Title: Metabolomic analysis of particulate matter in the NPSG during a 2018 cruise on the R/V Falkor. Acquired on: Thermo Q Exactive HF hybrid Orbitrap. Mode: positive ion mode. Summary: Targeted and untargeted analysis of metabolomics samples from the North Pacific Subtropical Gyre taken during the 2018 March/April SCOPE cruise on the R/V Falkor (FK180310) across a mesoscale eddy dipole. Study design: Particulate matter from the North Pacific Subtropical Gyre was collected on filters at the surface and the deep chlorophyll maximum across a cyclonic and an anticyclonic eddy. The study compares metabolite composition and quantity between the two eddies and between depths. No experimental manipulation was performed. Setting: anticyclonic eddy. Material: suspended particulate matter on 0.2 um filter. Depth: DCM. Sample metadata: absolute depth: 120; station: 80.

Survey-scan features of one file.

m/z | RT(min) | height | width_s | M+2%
781.802 | 20.23 | 1.6e5 | 14 | -
458.875 | 20.24 | 2.0e5 | 15 | -
251.895 | 20.24 | 1.9e5 | 48 | -
130.087 | 20.24 | 1.3e5 | 9 | -
633.781 | 20.24 | 1.2e5 | 4 | -
236.072 | 20.24 | 9.5e4 | 18 | -
80.954 | 20.26 | 1.8e5 | 35 | -
695.789 | 20.26 | 1.8e5 | 18 | -
531.835 | 20.26 | 1.7e5 | 7 | -
842.710 | 20.26 | 1.6e5 | 17 | -
721.777 | 20.26 | 1.3e5 | 11 | -
560.358 | 20.26 | 1.2e5 | 11 | -
485.830 | 20.27 | 1.8e5 | 12 | -
881.791 | 20.27 | 1.4e5 | 6 | -
761.794 | 20.27 | 1.2e5 | 13 | -
556.851 | 20.27 | 8.7e4 | 6 | -
89.060 | 20.30 | 1.4e5 | 9 | -
797.807 | 20.32 | 2.5e5 | 15 | -
610.803 | 20.32 | 2.1e5 | 11 | -
798.749 | 20.32 | 1.9e5 | 41 | -
848.719 | 20.32 | 1.9e5 | 22 | -
602.849 | 20.32 | 1.7e5 | 15 | -
443.905 | 20.32 | 1.6e5 | 15 | -
767.810 | 20.32 | 1.4e5 | 10 | -
653.796 | 20.32 | 1.4e5 | 12 | -
706.778 | 20.32 | 1.0e5 | 10 | -
242.915 | 20.32 | 9.7e4 | 4 | -
397.852 | 20.33 | 1.6e5 | 11 | -
268.015 | 20.33 | 1.3e5 | 16 | -
60.065 | 20.35 | 8.7e4 | 7 | -
266.866 | 20.36 | 1.6e5 | 30 | -
95.086 | 20.36 | 1.1e5 | 11 | -
794.804 | 20.38 | 2.6e5 | 73 | -
872.771 | 20.38 | 2.2e5 | 19 | -
748.833 | 20.38 | 1.3e5 | 8 | -
455.846 | 20.38 | 1.1e5 | 5 | -
514.834 | 20.38 | 1.1e5 | 11 | -
202.918 | 20.38 | 9.5e4 | 6 | -
233.991 | 20.38 | 8.9e4 | 9 | -
242.910 | 20.39 | 1.1e5 | 7 | -
778.300 | 20.41 | 1.1e5 | 15 | -
291.887 | 20.42 | 1.6e5 | 34 | -
129.031 | 20.44 | 1.4e5 | 12 | -
822.747 | 20.44 | 1.3e5 | 10 | -
660.779 | 20.44 | 9.1e4 | 6 | -
715.798 | 20.45 | 2.6e5 | 35 | -
129.061 | 20.45 | 2.0e5 | 43 | -
758.727 | 20.45 | 1.8e5 | 51 | -
622.358 | 20.45 | 1.6e5 | 42 | -
851.291 | 20.45 | 1.2e5 | 9 | -
803.285 | 20.45 | 1.2e5 | 12 | -
895.785 | 20.47 | 1.4e5 | 12 | -
64.987 | 20.47 | 1.2e5 | 30 | -
886.764 | 20.48 | 1.9e5 | 13 | -
123.100 | 20.48 | 1.3e5 | 9 | -
865.785 | 20.48 | 1.3e5 | 6 | -
139.123 | 20.48 | 1.2e5 | 24 | -
547.833 | 20.50 | 2.1e5 | 27 | -
85.077 | 20.50 | 1.2e5 | 19 | -
128.876 | 20.50 | 1.1e5 | 12 | -
629.843 | 20.51 | 2.9e5 | 35 | -
664.789 | 20.51 | 2.3e5 | 28 | -
725.318 | 20.51 | 2.2e5 | 20 | -
883.763 | 20.51 | 1.9e5 | 16 | -
664.850 | 20.51 | 1.7e5 | 14 | -
294.952 | 20.51 | 1.5e5 | 5 | -
454.843 | 20.51 | 1.4e5 | 8 | -
737.780 | 20.51 | 1.4e5 | 27 | -
329.157 | 20.51 | 8.8e4 | 7 | -
823.734 | 20.53 | 1.1e5 | 12 | -
768.780 | 20.54 | 2.5e5 | 7 | -
567.843 | 20.54 | 2.3e5 | 16 | -
761.794 | 20.54 | 1.8e5 | 14 | -
748.771 | 20.54 | 1.7e5 | 17 | -
600.815 | 20.55 | 2.5e5 | 8 | -
613.840 | 20.55 | 1.9e5 | 21 | -
677.777 | 20.55 | 1.3e5 | 16 | -
560.358 | 20.57 | 1.8e5 | 19 | -
540.349 | 20.57 | 1.7e5 | 6 | -
635.322 | 20.57 | 1.7e5 | 13 | -
779.770 | 20.57 | 1.2e5 | 14 | -
253.105 | 20.58 | 1.8e5 | 95 | -
290.910 | 20.58 | 1.4e5 | 18 | -
726.790 | 20.60 | 2.2e5 | 53 | -
852.762 | 20.60 | 1.8e5 | 37 | -
790.761 | 20.60 | 1.4e5 | 8 | -
631.815 | 20.61 | 2.9e5 | 37 | -
622.797 | 20.61 | 2.5e5 | 22 | -
505.842 | 20.61 | 1.6e5 | 4 | -
736.310 | 20.61 | 1.5e5 | 13 | -
398.848 | 20.61 | 1.5e5 | 15 | -
666.821 | 20.61 | 1.4e5 | 15 | -
549.805 | 20.63 | 2.1e5 | 28 | -
653.797 | 20.63 | 2.0e5 | 12 | -
790.823 | 20.63 | 1.8e5 | 28 | -
821.762 | 20.63 | 1.8e5 | 6 | -
633.786 | 20.63 | 1.8e5 | 6 | -
646.311 | 20.63 | 1.8e5 | 7 | -
537.875 | 20.63 | 1.2e5 | 6 | -
671.835 | 20.64 | 2.6e5 | 14 | -
129.063 | 20.64 | 2.2e5 | 18 | -
594.832 | 20.64 | 2.1e5 | 75 | -
572.822 | 20.64 | 1.5e5 | 7 | -
673.806 | 20.66 | 2.7e5 | 61 | -
684.797 | 20.66 | 2.2e5 | 42 | -
834.786 | 20.66 | 1.5e5 | 9 | -
209.942 | 20.66 | 1.5e5 | 13 | -
89.060 | 20.66 | 1.2e5 | 13 | -
558.824 | 20.67 | 1.9e5 | 25 | -
475.874 | 20.67 | 1.5e5 | 9 | -
128.877 | 20.67 | 1.4e5 | 4 | -
655.767 | 20.67 | 1.1e5 | 6 | -
881.790 | 20.69 | 1.8e5 | 9 | -
291.887 | 20.69 | 1.5e5 | 14 | -
842.712 | 20.69 | 1.3e5 | 7 | -
810.770 | 20.70 | 1.7e5 | 7 | -
803.285 | 20.70 | 1.6e5 | 13 | -
425.853 | 20.70 | 1.4e5 | 12 | -
613.780 | 20.70 | 1.4e5 | 8 | -
615.312 | 20.70 | 1.3e5 | 12 | -
706.841 | 20.72 | 2.8e5 | 11 | -
809.300 | 20.72 | 1.7e5 | 17 | -
98.072 | 20.72 | 9.6e4 | 7 | -
768.780 | 20.73 | 1.9e5 | 21 | -
664.788 | 20.73 | 1.5e5 | 6 | -
822.746 | 20.73 | 1.5e5 | 13 | -
165.068 | 20.73 | 1.5e5 | 9 | -
856.268 | 20.73 | 1.4e5 | 9 | -
792.794 | 20.75 | 1.5e5 | 9 | -
455.846 | 20.75 | 1.3e5 | 12 | -
838.767 | 20.76 | 2.6e5 | 58 | -
895.785 | 20.76 | 2.5e5 | 11 | -
799.780 | 20.76 | 2.5e5 | 22 | -
708.813 | 20.76 | 2.1e5 | 15 | -
611.805 | 20.76 | 2.1e5 | 12 | -
866.723 | 20.76 | 2.0e5 | 17 | -
442.863 | 20.76 | 1.6e5 | 17 | -
235.850 | 20.76 | 1.2e5 | 7 | -
892.783 | 20.76 | 1.1e5 | 5 | -
90.526 | 20.76 | 1.1e5 | 4 | -
227.298 | 20.78 | 2.3e5 | 56 | -
600.815 | 20.78 | 2.0e5 | 31 | -
876.776 | 20.78 | 1.2e5 | 7 | -
832.313 | 20.79 | 2.6e5 | 49 | -
883.762 | 20.79 | 2.0e5 | 4 | -
814.276 | 20.79 | 1.5e5 | 13 | -
626.297 | 20.79 | 1.3e5 | 15 | -
124.004 | 20.79 | 1.2e5 | 6 | -
780.837 | 20.81 | 1.5e5 | 47 | -
123.007 | 20.81 | 1.5e5 | 16 | -
652.326 | 20.82 | 1.5e5 | 6 | -
809.799 | 20.82 | 1.4e5 | 6 | -
64.987 | 20.82 | 1.4e5 | 4 | -
578.834 | 20.83 | 2.4e5 | 35 | -
94.547 | 20.83 | 2.3e5 | 22 | -
865.785 | 20.83 | 2.2e5 | 25 | -
537.874 | 20.83 | 1.9e5 | 8 | -
114.559 | 20.83 | 1.8e5 | 12 | -
532.834 | 20.83 | 1.7e5 | 16 | -
532.814 | 20.83 | 1.6e5 | 17 | -
778.300 | 20.83 | 1.3e5 | 19 | -
458.875 | 20.83 | 1.2e5 | 7 | -
705.807 | 20.83 | 1.2e5 | 6 | -
646.311 | 20.85 | 2.0e5 | 11 | -
254.932 | 20.85 | 1.9e5 | 21 | -
695.789 | 20.85 | 1.3e5 | 10 | -
152.128 | 20.85 | 1.2e5 | 12 | -
128.845 | 20.86 | 2.6e5 | 67 | -
591.859 | 20.86 | 2.1e5 | 38 | -
668.295 | 20.86 | 1.5e5 | 7 | -
624.831 | 20.88 | 1.7e5 | 19 | -
750.804 | 20.88 | 1.6e5 | 9 | -
657.303 | 20.88 | 1.6e5 | 16 | -
767.308 | 20.88 | 1.6e5 | 13 | -
447.348 | 20.88 | 1.5e5 | 11 | -
128.817 | 20.88 | 1.4e5 | 10 | -
604.818 | 20.88 | 1.0e5 | 10 | -
664.850 | 20.89 | 2.5e5 | 19 | -
129.061 | 20.89 | 2.2e5 | 47 | -
863.816 | 20.89 | 2.1e5 | 23 | -
421.870 | 20.89 | 1.7e5 | 12 | -
753.747 | 20.89 | 1.5e5 | 16 | -
845.776 | 20.89 | 1.3e5 | 12 | -
759.761 | 20.89 | 1.1e5 | 8 | -
612.869 | 20.91 | 2.8e5 | 73 | -
846.748 | 20.91 | 2.7e5 | 49 | -
874.306 | 20.91 | 2.7e5 | 17 | -
761.294 | 20.91 | 2.5e5 | 64 | -
822.745 | 20.91 | 2.4e5 | 11 | -
584.311 | 20.91 | 1.9e5 | 8 | -
783.778 | 20.92 | 2.7e5 | 59 | -
876.277 | 20.92 | 2.1e5 | 12 | -
158.087 | 20.92 | 1.9e5 | 37 | -
755.817 | 20.94 | 2.8e5 | 21 | -
839.798 | 20.94 | 2.7e5 | 24 | -
697.823 | 20.94 | 2.7e5 | 33 | -
604.320 | 20.94 | 2.3e5 | 24 | -
582.839 | 20.94 | 1.9e5 | 24 | -
616.816 | 20.94 | 1.4e5 | 7 | -
737.780 | 20.94 | 1.2e5 | 14 | -
536.842 | 20.95 | 2.5e5 | 5 | -
834.786 | 20.95 | 2.3e5 | 17 | -
606.295 | 20.95 | 1.9e5 | 7 | -
166.065 | 20.95 | 1.3e5 | 9 | -
868.730 | 20.95 | 1.2e5 | 9 | -
792.793 | 20.97 | 2.2e5 | 4 | -
857.739 | 20.97 | 2.0e5 | 39 | -
547.833 | 20.97 | 1.3e5 | 14 | -
514.834 | 20.97 | 1.3e5 | 10 | -
102.975 | 20.98 | 2.3e5 | 28 | -
161.999 | 20.98 | 1.0e5 | 11 | -
124.087 | 20.98 | 9.0e4 | 8 | -
694.318 | 21.00 | 1.3e5 | 10 | -
443.904 | 21.00 | 1.2e5 | 12 | -
560.358 | 21.01 | 2.4e5 | 14 | -
740.817 | 21.01 | 1.4e5 | 28 | -
684.799 | 21.03 | 2.1e5 | 18 | -
664.788 | 21.03 | 1.6e5 | 12 | -
74.061 | 21.03 | 1.2e5 | 18 | -
845.277 | 21.04 | 2.7e5 | 34 | -
510.852 | 21.04 | 2.3e5 | 48 | -
668.295 | 21.04 | 2.0e5 | 23 | -
872.772 | 21.06 | 2.4e5 | 50 | -
753.748 | 21.06 | 2.3e5 | 15 | -
653.798 | 21.06 | 1.6e5 | 18 | -
379.917 | 21.06 | 1.5e5 | 6 | -
876.276 | 21.07 | 1.6e5 | 11 | -
475.874 | 21.07 | 1.4e5 | 7 | -
784.744 | 21.08 | 2.7e5 | 45 | -
805.758 | 21.08 | 2.4e5 | 34 | -
792.795 | 21.08 | 2.2e5 | 5 | -
795.739 | 21.08 | 1.7e5 | 18 | -
780.838 | 21.08 | 1.5e5 | 23 | -
98.072 | 21.08 | 1.3e5 | 8 | -
537.874 | 21.10 | 2.4e5 | 35 | -
765.742 | 21.10 | 1.6e5 | 32 | -
768.780 | 21.10 | 1.4e5 | 10 | -
532.834 | 21.10 | 1.3e5 | 9 | -
719.804 | 21.10 | 1.2e5 | 6 | -
834.286 | 21.11 | 2.9e5 | 9 | -
635.322 | 21.11 | 2.6e5 | 19 | -
64.987 | 21.11 | 2.1e5 | 23 | -
121.973 | 21.11 | 1.4e5 | 11 | -
360.922 | 21.11 | 1.4e5 | 17 | -
447.348 | 21.11 | 1.4e5 | 11 | -
129.031 | 21.13 | 2.5e5 | 26 | -
624.331 | 21.13 | 2.4e5 | 11 | -
761.795 | 21.13 | 2.4e5 | 43 | -
593.330 | 21.13 | 2.2e5 | 31 | -
529.357 | 21.13 | 2.1e5 | 9 | -
386.887 | 21.13 | 2.0e5 | 27 | -
778.300 | 21.13 | 2.0e5 | 4 | -
103.051 | 21.13 | 1.7e5 | 11 | -
615.312 | 21.13 | 1.5e5 | 23 | -
215.093 | 21.13 | 1.0e5 | 7 | -
589.824 | 21.14 | 2.4e5 | 41 | -
688.303 | 21.14 | 2.1e5 | 45 | -
186.957 | 21.14 | 1.9e5 | 31 | -
782.737 | 21.14 | 1.8e5 | 25 | -
657.304 | 21.14 | 1.7e5 | 11 | -
213.939 | 21.16 | 2.1e5 | 83 | -
292.883 | 21.16 | 1.7e5 | 7 | -
772.285 | 21.16 | 1.5e5 | 34 | -
553.312 | 21.16 | 1.4e5 | 8 | -
706.841 | 21.17 | 2.9e5 | 30 | -
85.077 | 21.17 | 1.7e5 | 14 | -
700.799 | 21.17 | 1.5e5 | 15 | -
114.559 | 21.17 | 1.4e5 | 6 | -
111.040 | 21.19 | 2.2e5 | 33 | -
536.842 | 21.19 | 1.3e5 | 5 | -
61.975 | 21.19 | 1.3e5 | 6 | -
622.859 | 21.20 | 1.9e5 | 19 | -
233.991 | 21.20 | 1.4e5 | 6 | -
547.833 | 21.22 | 2.0e5 | 19 | -
514.834 | 21.22 | 1.6e5 | 20 | -
139.018 | 21.23 | 1.5e5 | 19 | -
730.295 | 21.25 | 2.4e5 | 18 | -
413.874 | 21.25 | 1.7e5 | 14 | -
254.932 | 21.26 | 1.4e5 | 11 | -
883.762 | 21.26 | 1.2e5 | 7 | -
803.285 | 21.28 | 2.6e5 | 17 | -
591.858 | 21.28 | 2.3e5 | 19 | -
547.881 | 21.28 | 1.9e5 | 23 | -
551.339 | 21.28 | 1.8e5 | 11 | -
877.748 | 21.29 | 2.8e5 | 16 | -
616.815 | 21.29 | 1.9e5 | 21 | -
868.728 | 21.29 | 1.8e5 | 8 | -
741.285 | 21.29 | 1.5e5 | 16 | -
529.357 | 21.29 | 1.5e5 | 4 | -
88.076 | 21.29 | 1.4e5 | 21 | -
73.532 | 21.31 | 1.8e5 | 26 | -
710.285 | 21.31 | 1.6e5 | 10 | -
558.824 | 21.31 | 1.2e5 | 18 | -
500.331 | 21.31 | 1.2e5 | 10 | -
540.348 | 21.32 | 2.6e5 | 20 | -
631.816 | 21.32 | 2.5e5 | 42 | -
485.881 | 21.32 | 1.4e5 | 20 | -
589.824 | 21.34 | 2.6e5 | 15 | -
795.739 | 21.34 | 2.6e5 | 8 | -
646.313 | 21.34 | 2.5e5 | 19 | -
582.339 | 21.34 | 2.4e5 | 30 | -
664.788 | 21.34 | 2.0e5 | 15 | -
214.940 | 21.34 | 1.5e5 | 22 | -
83.536 | 21.34 | 1.3e5 | 15 | -
757.789 | 21.35 | 3.0e5 | 15 | -
656.833 | 21.35 | 2.9e5 | 18 | -
560.358 | 21.35 | 2.7e5 | 13 | -
593.807 | 21.35 | 2.5e5 | 61 | -
578.834 | 21.35 | 2.3e5 | 13 | -
678.815 | 21.35 | 2.3e5 | 46 | -
845.775 | 21.35 | 2.2e5 | 24 | -
657.304 | 21.35 | 2.1e5 | 13 | -
866.724 | 21.35 | 2.1e5 | 10 | -
252.916 | 21.35 | 2.0e5 | 13 | -
379.917 | 21.35 | 2.0e5 | 17 | -
516.834 | 21.35 | 1.8e5 | 6 | -
827.741 | 21.35 | 1.7e5 | 5 | -
529.844 | 21.35 | 1.6e5 | 5 | -
740.817 | 21.35 | 1.6e5 | 16 | -
421.871 | 21.35 | 1.5e5 | 19 | -
666.762 | 21.35 | 1.5e5 | 7 | -
536.841 | 21.36 | 1.9e5 | 5 | -
805.759 | 21.36 | 1.8e5 | 9 | -
505.842 | 21.36 | 1.7e5 | 12 | -
888.740 | 21.36 | 1.6e5 | 9 | -
498.357 | 21.36 | 1.5e5 | 9 | -
237.110 | 21.36 | 1.5e5 | 29 | -
767.309 | 21.36 | 1.3e5 | 8 | -
359.895 | 21.38 | 1.2e5 | 7 | -
114.559 | 21.39 | 2.6e5 | 14 | -
666.821 | 21.39 | 2.4e5 | 13 | -
525.899 | 21.39 | 2.3e5 | 19 | -
642.807 | 21.39 | 2.1e5 | 19 | -
606.294 | 21.39 | 1.5e5 | 10 | -
122.970 | 21.39 | 1.3e5 | 10 | -
876.277 | 21.41 | 2.8e5 | 5 | -
731.763 | 21.41 | 2.5e5 | 19 | -
542.321 | 21.41 | 2.4e5 | 17 | -
580.367 | 21.41 | 2.3e5 | 6 | -
726.789 | 21.41 | 2.0e5 | 18 | -
852.761 | 21.41 | 1.5e5 | 7 | -
582.839 | 21.41 | 1.4e5 | 9 | -
128.817 | 21.41 | 1.4e5 | 6 | -
613.840 | 21.42 | 2.6e5 | 35 | -
128.846 | 21.42 | 2.5e5 | 24 | -
372.894 | 21.42 | 2.2e5 | 14 | -
838.768 | 21.42 | 1.8e5 | 6 | -
458.875 | 21.42 | 1.8e5 | 11 | -
863.814 | 21.42 | 1.8e5 | 7 | -
780.714 | 21.42 | 1.8e5 | 6 | -
752.276 | 21.42 | 1.3e5 | 8 | -
142.967 | 21.42 | 1.2e5 | 10 | -
227.293 | 21.44 | 2.7e5 | 12 | -
684.798 | 21.44 | 2.5e5 | 17 | -
248.931 | 21.44 | 2.3e5 | 15 | -
834.786 | 21.44 | 2.2e5 | 19 | -
664.789 | 21.44 | 1.7e5 | 5 | -
809.300 | 21.44 | 1.7e5 | 4 | -
463.899 | 21.45 | 2.7e5 | 19 | -
754.786 | 21.45 | 2.4e5 | 11 | -
708.814 | 21.45 | 2.3e5 | 9 | -
802.819 | 21.45 | 2.2e5 | 8 | -
295.934 | 21.45 | 2.0e5 | 13 | -
509.348 | 21.45 | 1.9e5 | 11 | -
622.797 | 21.45 | 1.9e5 | 21 | -
275.940 | 21.45 | 1.6e5 | 12 | -
571.811 | 21.45 | 1.3e5 | 8 | -
374.891 | 21.45 | 1.3e5 | 8 | -
635.323 | 21.47 | 2.6e5 | 6 | -
677.312 | 21.47 | 2.3e5 | 12 | -
567.843 | 21.47 | 2.2e5 | 17 | -
268.902 | 21.47 | 2.2e5 | 13 | -
145.931 | 21.47 | 1.7e5 | 8 | -
624.831 | 21.47 | 1.7e5 | 14 | -
629.843 | 21.47 | 1.6e5 | 4 | -
683.328 | 21.47 | 1.4e5 | 10 | -
121.973 | 21.47 | 1.3e5 | 7 | -
778.301 | 21.47 | 1.1e5 | 11 | -
715.798 | 21.48 | 2.8e5 | 11 | -
549.805 | 21.48 | 2.5e5 | 14 | -
790.823 | 21.48 | 2.4e5 | 31 | -
227.297 | 21.48 | 2.2e5 | 17 | -
358.854 | 21.48 | 1.9e5 | 4 | -
292.882 | 21.50 | 2.3e5 | 12 | -
88.076 | 21.53 | 2.5e5 | 8 | -
118.065 | 21.54 | 2.8e5 | 6 | -
153.077 | 21.54 | 2.3e5 | 3 | -
158.027 | 21.54 | 2.2e5 | 5 | -
202.109 | 21.54 | 1.8e5 | 3 | -
171.149 | 21.54 | 1.7e5 | 5 | -
112.051 | 21.54 | 1.6e5 | 3 | -
149.023 | 21.54 | 1.4e5 | 3 | -
161.082 | 21.54 | 1.2e5 | 3 | -
216.085 | 21.54 | 1.1e5 | 5 | -
391.284 | 21.54 | 9.2e4 | 3 | -
138.086 | 21.54 | 8.3e4 | 3 | -
141.000 | 21.54 | 6.9e4 | 5 | -
95.050 | 21.54 | 6.4e4 | 5 | -
